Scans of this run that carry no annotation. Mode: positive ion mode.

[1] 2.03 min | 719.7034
318.7923 28.6
336.8025 35.9
363.7902 18.9
367.8212 46.5
381.8005 28.7
411.8479 27.5
442.7399 32.4
453.7317 32.1
480.7168 55.6
498.7316 29.2
525.6608 35.7
541.6555 70.4
542.7538 18.5
560.7654 30.6
568.6421 29.3
597.6457 72.7
599.6606 100.0
659.6784 51.9

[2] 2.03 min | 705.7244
318.7913 29.6
336.8048 31.8
349.8122 19.1
367.8208 55.6
408.7335 26.0
411.8483 22.0
426.7417 13.9
442.7366 31.3
453.7303 37.9
466.7404 29.1
484.7485 72.6
525.6613 62.3
541.6562 39.1
546.7852 25.7
569.6530 36.7
571.6655 13.9
583.6656 100.0
645.7029 35.7

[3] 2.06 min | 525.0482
70.9666 2.1
86.0737 2.2
110.8842 2.4
132.8514 2.2
164.0052 2.5
289.8915 2.2
305.2120 2.1
346.7908 2.3
361.0075 4.5
379.0172 12.1
389.0134 27.0
482.8531 3.9
525.0485 100.0

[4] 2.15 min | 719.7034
318.7925 38.1
336.8033 49.2
363.7868 20.9
367.8213 43.0
381.8000 40.2
411.8473 26.4
442.7379 33.5
453.7309 33.5
480.7173 68.7
498.7311 31.3
525.6583 30.6
541.6553 61.4
560.7667 37.1
568.6415 31.3
597.6463 77.8
599.6613 100.0
628.6616 21.3
659.6833 50.8

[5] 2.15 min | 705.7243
318.7915 26.7
319.8004 14.0
336.8029 32.7
349.8102 21.8
367.8214 37.8
408.7308 24.4
411.8476 26.0
442.7388 26.6
453.7306 40.5
466.7390 26.4
484.7496 63.9
525.6594 56.1
541.6533 45.4
546.7860 19.0
569.6523 43.1
583.6666 100.0
599.6642 18.3
645.7029 30.5

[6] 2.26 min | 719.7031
318.7931 23.2
336.8021 42.6
367.8213 37.0
381.7987 26.5
408.7327 17.9
411.8482 22.8
442.7409 22.1
453.7299 26.7
469.7253 19.0
480.7185 49.3
498.7292 26.7
525.6605 34.6
541.6564 56.3
560.7638 28.4
568.6418 26.3
597.6438 75.4
599.6600 100.0
659.6824 51.8

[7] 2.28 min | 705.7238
155.0701 20.6
318.7929 35.8
336.8026 38.3
367.8209 53.9
408.7337 23.6
411.8471 26.9
426.7443 22.4
442.7374 24.8
452.7245 17.2
453.7292 50.3
466.7358 33.9
484.7480 71.6
525.6599 66.0
541.6543 49.8
546.7874 19.4
569.6503 37.0
583.6663 100.0
645.7020 28.4

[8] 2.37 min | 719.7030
318.7914 31.8
336.8026 38.6
367.8207 45.8
381.8003 33.3
411.8469 22.0
442.7374 25.9
453.7320 23.3
469.7238 25.5
480.7195 48.0
484.7478 22.4
498.7274 25.5
525.6597 37.3
541.6558 63.7
560.7664 33.0
568.6442 26.9
597.6455 81.6
599.6612 100.0
659.6799 47.4

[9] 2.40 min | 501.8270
57.0345 5.8
59.0500 100.0
60.0533 12.7
117.0914 53.6
118.0946 13.1
175.1330 28.7
176.1360 16.1
205.9698 5.8
233.1752 13.4
234.1776 10.9
240.9065 7.6
338.0171 6.3
379.8045 8.1
443.6691 6.8
470.2743 6.1
478.7454 5.6
484.3573 25.7
487.8110 9.2

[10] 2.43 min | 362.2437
69.0705 10.6
142.0611 13.5
294.1811 100.0
362.2441 5.4

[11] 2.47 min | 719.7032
318.7928 37.3
336.8022 36.7
367.8211 41.2
381.8015 28.9
411.8484 21.1
442.7386 28.9
453.7300 26.8
469.7232 23.1
480.7173 55.3
484.7483 20.9
498.7305 30.1
525.6600 31.9
541.6538 53.0
560.7645 30.4
568.6408 22.4
597.6464 75.3
599.6599 100.0
659.6811 50.8

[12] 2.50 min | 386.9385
105.0702 100.0
130.0320 14.6
243.9521 8.2
386.9383 54.6

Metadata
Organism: Natronolimnobius innermongolicus
MS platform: Q Exactive
Study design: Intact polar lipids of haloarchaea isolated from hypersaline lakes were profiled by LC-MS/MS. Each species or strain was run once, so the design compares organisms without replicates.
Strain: JCM 12255
Material: archaeal cells, intact polar lipids
Title: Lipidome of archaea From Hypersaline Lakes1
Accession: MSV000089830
